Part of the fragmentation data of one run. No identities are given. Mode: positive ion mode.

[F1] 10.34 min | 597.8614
88.1161 = 1, 311.2528 = 1, 597.8619 = 100

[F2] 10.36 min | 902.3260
265.2518 = 3, 340.2936 = 2, 578.5162 = 3, 579.5211 = 3, 580.5270 = 7
597.8648 = 3, 601.5150 = 29, 602.5198 = 86, 603.5252 = 100, 604.5359 = 39
605.5386 = 42, 628.5294 = 3, 629.5400 = 3, 884.7739 = 2, 885.7780 = 21
891.7358 = 3, 899.9030 = 3, 902.3243 = 6

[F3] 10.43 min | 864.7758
563.5028 = 4, 564.5064 = 15, 565.5089 = 15, 566.5217 = 3, 567.5248 = 4
575.5012 = 1, 576.5034 = 4, 577.5127 = 6, 578.5201 = 4, 579.5248 = 4
589.5179 = 2, 590.5209 = 7, 591.5243 = 9, 593.5392 = 1, 603.5346 = 2
604.5381 = 5, 605.5398 = 5, 864.7856 = 100

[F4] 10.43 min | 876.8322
263.2368 = 4, 264.2403 = 3, 265.2507 = 3, 266.2565 = 2, 313.2739 = 2
575.5038 = 27, 576.5081 = 80, 577.5126 = 99, 578.5230 = 77, 579.5262 = 79
601.5204 = 23, 602.5236 = 85, 603.5270 = 100, 604.5380 = 6, 605.5419 = 7
841.7554 = 4, 859.7686 = 26, 873.9697 = 4

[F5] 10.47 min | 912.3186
264.2682 = 10, 269.2256 = 5, 287.2366 = 9, 589.5177 = 7, 591.5339 = 84
607.8531 = 20, 608.8604 = 24, 609.8660 = 22, 610.8722 = 17, 611.8782 = 12
612.8839 = 7, 613.5179 = 16, 614.6237 = 13, 615.5328 = 5, 625.5180 = 18
894.8642 = 75, 895.7769 = 20, 912.3163 = 100

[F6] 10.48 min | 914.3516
589.5215 = 5, 591.5336 = 6, 592.5383 = 11, 593.5397 = 10, 601.5174 = 13
608.8605 = 8, 609.8670 = 92, 610.8727 = 100, 611.8782 = 77, 612.8840 = 45
613.8922 = 19, 615.5336 = 20, 617.5489 = 21, 627.5327 = 10, 632.6332 = 11
634.6497 = 9, 896.8727 = 25, 897.7878 = 14

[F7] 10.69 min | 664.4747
280.2636 = 9, 309.2789 = 3, 369.3515 = 100, 384.1398 = 4, 439.2012 = 20
496.2676 = 65, 526.8952 = 9, 552.3336 = 40, 608.3947 = 53, 629.5364 = 19
646.2588 = 14

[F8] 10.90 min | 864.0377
369.3549 = 4, 563.5051 = 6, 563.5352 = 50, 564.4995 = 3, 564.5394 = 87
565.5179 = 5, 565.5363 = 6, 576.5035 = 5, 577.5170 = 18, 578.5167 = 31
589.5173 = 5, 589.5535 = 35, 590.5569 = 100, 591.5403 = 5, 604.5324 = 4
605.5485 = 3, 618.5942 = 3, 846.7936 = 19

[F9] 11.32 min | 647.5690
135.1159 = 1, 161.1323 = 1, 163.1484 = 1, 203.1776 = 1, 215.1779 = 1
367.3357 = 1, 441.2949 = 1, 497.4310 = 1, 511.4469 = 1, 537.4658 = 1
565.5016 = 1, 645.4860 = 2, 647.5760 = 100

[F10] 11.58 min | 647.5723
83.0857 = 1, 95.0905 = 1, 141.1615 = 1, 145.0981 = 1, 147.1170 = 1
151.1434 = 1, 159.1163 = 1, 163.1480 = 1, 367.3334 = 1, 441.2961 = 1
543.8218 = 1, 545.9038 = 1, 551.5040 = 1, 587.2878 = 1, 587.8625 = 1
603.7812 = 1, 645.4958 = 1, 647.5734 = 100

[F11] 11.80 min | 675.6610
71.0840 = 1, 85.1014 = 1, 123.1255 = 1, 149.0196 = 1, 155.1850 = 1
184.0734 = 2, 285.1722 = 1, 397.2952 = 1, 483.8109 = 1, 560.1958 = 1
616.1799 = 1, 657.5301 = 1, 675.6592 = 100

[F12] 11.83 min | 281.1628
57.0725 = 1, 65.0398 = 1, 98.9758 = 1, 121.0277 = 4, 122.0315 = 4
123.0326 = 3, 149.0222 = 58, 150.0256 = 83, 151.0275 = 100, 160.9921 = 1
161.0353 = 1, 205.0850 = 2, 206.0880 = 5, 207.0905 = 14, 281.1644 = 11

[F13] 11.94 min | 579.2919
253.2519 = 1, 301.1405 = 100, 579.2914 = 11

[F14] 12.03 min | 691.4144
301.1405 = 34, 369.3520 = 2, 370.3543 = 3, 413.2658 = 100, 691.4197 = 33

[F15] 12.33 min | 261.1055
98.9754 = 62, 99.9785 = 16, 140.0017 = 19, 140.9615 = 4, 141.0039 = 14
158.9953 = 7, 159.0323 = 17, 159.9084 = 3, 159.9985 = 7, 160.0360 = 16
177.0073 = 3, 200.9250 = 4, 201.0059 = 4, 201.0286 = 3, 201.0602 = 11
219.0890 = 4, 242.9716 = 14, 261.1088 = 100

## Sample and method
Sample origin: Homo sapiens
Preparation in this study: Serum lipid extraction.
Clinical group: benign multiple sclerosis
Material: serum
Method: LC-QTOF positive mode
Title: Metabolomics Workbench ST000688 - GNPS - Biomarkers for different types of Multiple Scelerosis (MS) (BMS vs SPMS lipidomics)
